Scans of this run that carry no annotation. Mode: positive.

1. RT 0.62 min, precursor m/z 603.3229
strong (>30%): 603.323
medium (5-30%): 333.189 315.178 298.151 152.057
weak (<5%): 556.284 445.252 316.182 314.147 289.151 287.184 286.152 280.141 270.156 175.119 158.093 131.082 112.087

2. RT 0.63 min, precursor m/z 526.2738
strong (>30%): 526.274 268.141
medium (5-30%): 286.151 251.138 251.114 226.119 224.151 157.109 112.087
weak (<5%): 305.161 269.145 249.127 240.146 207.124 206.141 128.082 113.071

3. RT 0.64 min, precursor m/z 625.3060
strong (>30%): 625.306
medium (5-30%): 355.173 337.162 320.136 311.183
weak (<5%): 597.312 550.461 467.233 314.143 302.126 295.139 283.188 276.146 259.119 248.151 189.103 114.103 112.087

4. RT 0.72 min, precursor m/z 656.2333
strong (>30%): 656.234 369.098
medium (5-30%): 464.135 422.113 370.100 309.065
weak (<5%): 638.227 421.104 387.109 368.090 351.087 339.087 327.075 326.067 323.092 321.077 278.070 211.028

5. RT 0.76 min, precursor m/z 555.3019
strong (>30%): 555.301 267.157
medium (5-30%): 309.181 285.167 268.141 250.130 225.135 112.087 111.055
weak (<5%): 368.193 357.203 339.192 268.160 207.124 158.093 128.082

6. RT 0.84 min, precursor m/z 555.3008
strong (>30%): 555.301 267.157
medium (5-30%): 285.167 250.130 225.135 112.087
weak (<5%): 309.181 268.161 268.141 207.125 158.093 128.082 113.095 111.055

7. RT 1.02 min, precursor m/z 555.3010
strong (>30%): 555.301 267.157
medium (5-30%): 285.167 250.130 225.135 112.087 111.055
weak (<5%): 268.160 268.141 207.124 158.093 128.082

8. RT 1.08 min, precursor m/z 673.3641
strong (>30%): 673.364
medium (5-30%): 403.230 385.220 229.119
weak (<5%): 655.353 645.368 556.305 555.301 385.197 358.232 357.226 289.151 201.124 175.119 158.093 157.109 115.087 112.087

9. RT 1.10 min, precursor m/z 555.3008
strong (>30%): 555.301 267.157
medium (5-30%): 285.167 268.160 250.130 225.135 112.087 111.055
weak (<5%): 268.141 207.124 158.093 128.082

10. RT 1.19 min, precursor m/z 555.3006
strong (>30%): 555.301 267.157
medium (5-30%): 285.167 250.130 225.135 112.087
weak (<5%): 368.193 268.160 268.141 207.124 158.093 128.082 111.055

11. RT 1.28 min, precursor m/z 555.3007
strong (>30%): 555.301 267.157
medium (5-30%): 285.167 268.160 250.130 225.135 112.087
weak (<5%): 268.141 207.124 158.093 128.082 111.055

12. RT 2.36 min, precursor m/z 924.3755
strong (>30%): 540.290
medium (5-30%): 924.375 636.232 541.293 270.156 252.146
weak (<5%): 619.208 512.178

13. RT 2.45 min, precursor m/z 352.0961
strong (>30%): 329.080 311.183 311.069
medium (5-30%): 352.096 312.187 308.106 285.090 283.074 267.080
weak (<5%): 291.154 281.059 207.113

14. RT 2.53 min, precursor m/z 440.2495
strong (>30%): 357.182
medium (5-30%): 405.203 387.192 309.110 279.170 270.157 261.040 252.146 244.097 196.133 193.050 164.107 151.039
weak (<5%): 230.139 226.119 210.124 155.070 152.057

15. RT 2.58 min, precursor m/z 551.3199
strong (>30%): 337.151 215.176 110.071
medium (5-30%): 551.320 534.068 533.309 352.236 338.155 334.224 235.119 197.165
weak (<5%): 535.072 319.141 293.161 245.129 237.135 128.107 118.123

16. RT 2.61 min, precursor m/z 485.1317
strong (>30%): 485.131 351.073
medium (5-30%): 352.076 151.039
weak (<5%): 468.128 467.120 378.098 249.160 238.083 193.050

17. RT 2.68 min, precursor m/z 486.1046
strong (>30%): 438.083
medium (5-30%): 468.094 450.083 439.086 408.072 396.072 351.073
weak (<5%): 486.103 366.061 352.076

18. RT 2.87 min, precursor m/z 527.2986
strong (>30%): 279.146 249.160 110.071
medium (5-30%): 527.298 509.288 368.209 343.169 280.150 235.119 231.150 152.107
weak (<5%): 386.220 261.135 251.151 250.164

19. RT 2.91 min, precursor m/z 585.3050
strong (>30%): 337.151 249.160 110.071
medium (5-30%): 585.304 368.209 338.154 235.119 231.150 152.107
weak (<5%): 567.293 319.141 250.164

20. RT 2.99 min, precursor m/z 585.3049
strong (>30%): 337.151 249.160 110.071
medium (5-30%): 585.304 368.209 338.155 235.119 152.107
weak (<5%): 567.294 319.140 309.156 293.161 250.164 231.150 111.075

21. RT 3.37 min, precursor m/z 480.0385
strong (>30%): 480.039 457.022 439.012 371.022 332.970
medium (5-30%): 458.025 440.015 397.000 372.024 370.015 355.986 350.981 287.996 264.980
weak (<5%): 412.048 373.996 333.973 282.990

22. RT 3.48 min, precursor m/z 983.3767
strong (>30%): 643.354
medium (5-30%): 983.375 939.386 644.357 597.348 446.110 445.254 373.220 355.209 298.152 112.087
weak (<5%): 940.386 695.231 669.252 651.242 428.098 175.119

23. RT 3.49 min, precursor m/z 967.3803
strong (>30%): 627.359
medium (5-30%): 967.382 923.392 628.361 357.225 339.215 298.152 282.157
weak (<5%): 924.387 610.331 322.188 112.087

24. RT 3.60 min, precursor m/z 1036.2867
strong (>30%): 696.265 409.129
medium (5-30%): 992.296 697.268 662.132 464.135 446.124 422.113 421.105 381.134 367.107 363.124 351.112
weak (<5%): 498.164 408.120 366.099 349.096 254.059

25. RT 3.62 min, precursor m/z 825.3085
strong (>30%): 825.304 485.284 197.140
medium (5-30%): 537.162 493.173 486.286 445.252 368.193 363.050 298.056 214.143 180.113 165.102 157.085 155.118 114.103 112.112 112.087

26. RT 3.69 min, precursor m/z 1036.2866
strong (>30%): 696.265 409.129
medium (5-30%): 992.296 697.268 662.133 464.135 446.124 422.113 421.105 381.134 367.107 351.112 349.096
weak (<5%): 498.164 404.102 366.099 363.123 254.059

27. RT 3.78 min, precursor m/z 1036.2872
strong (>30%): 696.265 409.128
medium (5-30%): 992.306 697.269 464.134 446.123 422.112 381.135 366.099 363.123
weak (<5%): 504.061 408.122 404.102 392.101 351.111 321.101 314.307 254.058

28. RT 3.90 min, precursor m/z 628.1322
strong (>30%): 136.062
medium (5-30%): 433.056 415.046 387.050 214.073 178.073
weak (<5%): 568.110 475.067 405.062

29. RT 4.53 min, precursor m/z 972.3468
strong (>30%): 695.196 283.116
medium (5-30%): 955.321 825.259 696.199 435.069
weak (<5%): 565.133

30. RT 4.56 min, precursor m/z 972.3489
strong (>30%): 695.196 283.116
medium (5-30%): 825.260 696.200 435.069
weak (<5%): 955.322 565.132 284.118

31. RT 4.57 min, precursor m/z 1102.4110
strong (>30%): 825.259 413.179 283.116
medium (5-30%): 1085.389 826.258 696.201 695.195 565.133 435.069 414.182
weak (<5%): 284.119

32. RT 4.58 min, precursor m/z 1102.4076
strong (>30%): 825.259 695.196 413.179 283.116
medium (5-30%): 1085.381 826.264 565.132 435.070 414.182
weak (<5%): 301.126 171.063

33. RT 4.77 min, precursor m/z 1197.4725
strong (>30%): 446.109 429.081 428.098 411.072
medium (5-30%): 447.112 289.072 113.060
weak (<5%): 460.089 443.062 271.061 158.045

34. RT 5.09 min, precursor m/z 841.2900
strong (>30%): 451.101
medium (5-30%): 581.164 452.104 405.095 283.116
weak (<5%): 711.228

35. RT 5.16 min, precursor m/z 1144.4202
strong (>30%): 455.190
medium (5-30%): 867.269 695.196 565.133 456.193 435.069 325.126 283.116
weak (<5%): 343.137

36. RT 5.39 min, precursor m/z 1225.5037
strong (>30%): 446.109 428.098 411.072
medium (5-30%): 447.113 429.080 289.071
weak (<5%): 429.101 271.061 158.045

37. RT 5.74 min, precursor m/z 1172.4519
strong (>30%): 483.221
medium (5-30%): 695.196 484.224 435.070 353.158 283.115
weak (<5%): 895.302 565.133

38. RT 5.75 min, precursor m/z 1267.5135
strong (>30%): 446.109 428.098 411.072
medium (5-30%): 429.081 289.071 155.070
weak (<5%): 447.113 173.081 158.045 131.070 113.060

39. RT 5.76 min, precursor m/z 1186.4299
strong (>30%): 455.189
medium (5-30%): 867.269 737.207 456.192 325.126
weak (<5%): 435.070 343.137

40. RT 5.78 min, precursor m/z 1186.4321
strong (>30%): 455.189
medium (5-30%): 867.270 737.207 565.132 456.193 435.069 325.126
weak (<5%): 1169.406 738.209 343.137

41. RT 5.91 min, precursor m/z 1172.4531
strong (>30%): 483.221
medium (5-30%): 895.301 877.289 695.196 565.133 484.224 435.069 371.167 353.157 283.116 113.060
weak (<5%): 1155.416 896.302 696.198 465.211 430.115 131.071

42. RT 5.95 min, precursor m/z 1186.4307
strong (>30%): 909.280 497.200 367.137
medium (5-30%): 1039.344 910.283 695.196 565.133 498.203 435.069 430.114 413.087 385.147 283.116 113.060
weak (<5%): 1169.405 696.199 431.117 131.070

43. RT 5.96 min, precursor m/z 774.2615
strong (>30%): 413.087 395.077 367.082 295.061
medium (5-30%): 430.114 414.091 396.080 384.108 363.051 351.087 155.071
weak (<5%): 425.087 412.103 368.085 296.064

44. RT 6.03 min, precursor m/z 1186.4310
strong (>30%): 909.280 497.200
medium (5-30%): 1039.343 910.285 695.195 565.133 498.203 435.070 367.137 283.116 113.060
weak (<5%): 1169.409 696.200 514.227 437.179 431.118 385.148 255.084

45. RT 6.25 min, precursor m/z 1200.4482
strong (>30%): 923.296 525.232 511.216 381.153 283.116
medium (5-30%): 1183.422 1053.362 924.297 695.195 681.181 565.131 526.234 512.219 435.070 395.168 113.060
weak (<5%): 437.179 399.163

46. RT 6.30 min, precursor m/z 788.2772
strong (>30%): 413.087 395.077 367.082 295.061
medium (5-30%): 430.114 414.090 412.102 399.073 396.080 384.108 381.061 351.087
weak (<5%): 425.087 368.086 363.050 299.092 169.086 113.060

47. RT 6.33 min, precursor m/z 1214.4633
strong (>30%): 483.221
medium (5-30%): 737.207 484.225 353.158 325.126
weak (<5%): 738.210 435.070 371.168

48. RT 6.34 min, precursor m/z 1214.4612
strong (>30%): 483.221
medium (5-30%): 737.207 484.224 353.158 325.127
weak (<5%): 895.298 565.133 435.069 371.169

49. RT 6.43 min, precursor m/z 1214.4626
strong (>30%): 483.221
medium (5-30%): 1197.438 895.301 737.207 565.133 484.224 435.069 353.158 325.126
weak (<5%): 877.285 695.195 465.211 371.168 113.060

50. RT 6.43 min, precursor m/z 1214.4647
strong (>30%): 483.221
medium (5-30%): 1197.438 895.303 877.290 737.207 565.133 484.224 435.070 371.168 353.158 325.127
weak (<5%): 896.304 738.210 525.232 465.210 455.189 113.060

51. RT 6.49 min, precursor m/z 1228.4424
strong (>30%): 497.200 367.137
medium (5-30%): 1211.417 909.280 737.207 498.204 435.069 385.148 325.126 255.084
weak (<5%): 910.284 565.133 437.179 307.116 113.060

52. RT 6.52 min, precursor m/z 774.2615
strong (>30%): 413.087 395.077 295.061
medium (5-30%): 430.114 414.091 396.080 384.108 367.082 363.050 351.087 155.070
weak (<5%): 412.104 381.061 368.085 299.092

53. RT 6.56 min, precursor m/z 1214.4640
strong (>30%): 937.312 525.232 395.169
medium (5-30%): 938.315 695.196 565.133 526.235 435.070 283.116
weak (<5%): 1197.439 1067.375 696.200 430.113 413.179

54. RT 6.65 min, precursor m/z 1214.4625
strong (>30%): 937.311 525.232 395.168 283.116
medium (5-30%): 1067.374 938.316 695.196 565.133 526.235 435.070 430.114 113.060
weak (<5%): 1197.439 696.200 431.118 413.179 413.087

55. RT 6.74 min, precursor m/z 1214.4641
strong (>30%): 937.312 525.232 395.169
medium (5-30%): 938.312 695.196 565.133 526.235 435.069 283.116
weak (<5%): 1067.376 696.197 113.060

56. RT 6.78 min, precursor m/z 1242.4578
strong (>30%): 511.216 381.153
medium (5-30%): 1225.433 924.300 923.297 909.280 737.207 565.134 525.232 512.219 497.200 435.069 395.169 367.137 325.126
weak (<5%): 1226.429 399.165 113.060

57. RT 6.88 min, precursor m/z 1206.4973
strong (>30%): 430.114 413.087 395.077 183.102 131.071 113.059
medium (5-30%): 431.118 414.091 412.104 396.080 384.109 367.082 351.088 295.061 225.113
weak (<5%): 543.150 525.140 157.086

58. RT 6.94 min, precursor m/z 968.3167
strong (>30%): 951.291 525.232 395.169
medium (5-30%): 952.294 579.112 526.235 449.049 413.179 283.116
weak (<5%): 437.180 307.116

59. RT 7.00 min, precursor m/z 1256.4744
strong (>30%): 525.232 395.168
medium (5-30%): 1239.447 937.311 737.207 526.235 435.070 413.179 325.126
weak (<5%): 938.315 565.133 437.179 283.116 113.060

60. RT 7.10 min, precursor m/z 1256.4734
strong (>30%): 525.232 395.168
medium (5-30%): 1239.454 937.311 737.207 526.235 435.070 413.178 325.127 283.115
weak (<5%): 938.312 565.135 437.179 307.116

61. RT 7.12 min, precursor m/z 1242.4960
strong (>30%): 965.343 553.263 423.199
medium (5-30%): 966.347 695.196 565.133 554.266 441.212 435.070 283.116
weak (<5%): 1225.466 1095.405 696.196 465.209 311.147 113.060

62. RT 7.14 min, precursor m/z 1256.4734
strong (>30%): 525.231 395.168
medium (5-30%): 1239.457 937.312 737.206 526.234 435.069 413.179 283.115
weak (<5%): 1240.451 938.312 565.133 437.180 325.126 113.060

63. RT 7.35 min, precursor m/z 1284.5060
strong (>30%): 553.263 423.200
medium (5-30%): 1267.479 965.343 737.207 565.133 554.266 525.232 435.070 395.169 325.127
weak (<5%): 1268.481 966.347 937.313 765.237 539.247 465.210 441.210

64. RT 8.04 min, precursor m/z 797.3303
strong (>30%): 459.073 413.068
medium (5-30%): 797.331 460.076 441.062 415.083 414.071
weak (<5%): 652.258 339.265 145.097

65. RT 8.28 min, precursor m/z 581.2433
strong (>30%): 581.244 525.181 469.119
medium (5-30%): 526.184 393.087 337.024 239.047 123.042
weak (<5%): 525.221 470.122 147.117 123.080

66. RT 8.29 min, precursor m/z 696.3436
strong (>30%): 581.244 525.181
medium (5-30%): 638.310 637.306 582.247
weak (<5%): 526.184 469.118 393.087

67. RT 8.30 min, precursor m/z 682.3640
strong (>30%): 637.306 581.244
medium (5-30%): 638.311 585.256 584.253 583.249 582.247 528.188 525.181
weak (<5%): 640.314 527.186 526.184 137.057 123.081 123.042

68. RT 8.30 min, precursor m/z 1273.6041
strong (>30%): 637.307 581.244
medium (5-30%): 582.247 525.181
weak (<5%): 638.312 393.088

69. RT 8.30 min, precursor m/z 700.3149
strong (>30%): 659.289
medium (5-30%): 700.315 660.292

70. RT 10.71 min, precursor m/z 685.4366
strong (>30%): 685.436
medium (5-30%): 164.009 123.042
weak (<5%): 545.453 523.471 323.148 293.137 267.122 253.105 209.079 197.079 195.100 193.084 181.084 177.089 137.057 121.062 120.966

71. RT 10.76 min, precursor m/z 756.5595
strong (>30%): 615.534 593.551 164.009 120.966
medium (5-30%): 713.508 700.461 699.457 616.538 614.521 601.524 601.477 594.555 579.537 331.261 226.952 158.964
weak (<5%): 579.498 427.222

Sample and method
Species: Streptomyces sp.
Mass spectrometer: Q Exactive
Study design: Culture extracts of about 100 Streptomyces strains grown on ISP-2 agar medium were profiled by untargeted LC-MS/MS to expand public MS/MS data on actinomycete natural products. The design is a survey of many strains, with no treatment comparison.
Extract: methanol
Medium: ISP-2 agar
Time: 14 days
Method: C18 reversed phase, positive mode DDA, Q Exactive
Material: culture extract
Data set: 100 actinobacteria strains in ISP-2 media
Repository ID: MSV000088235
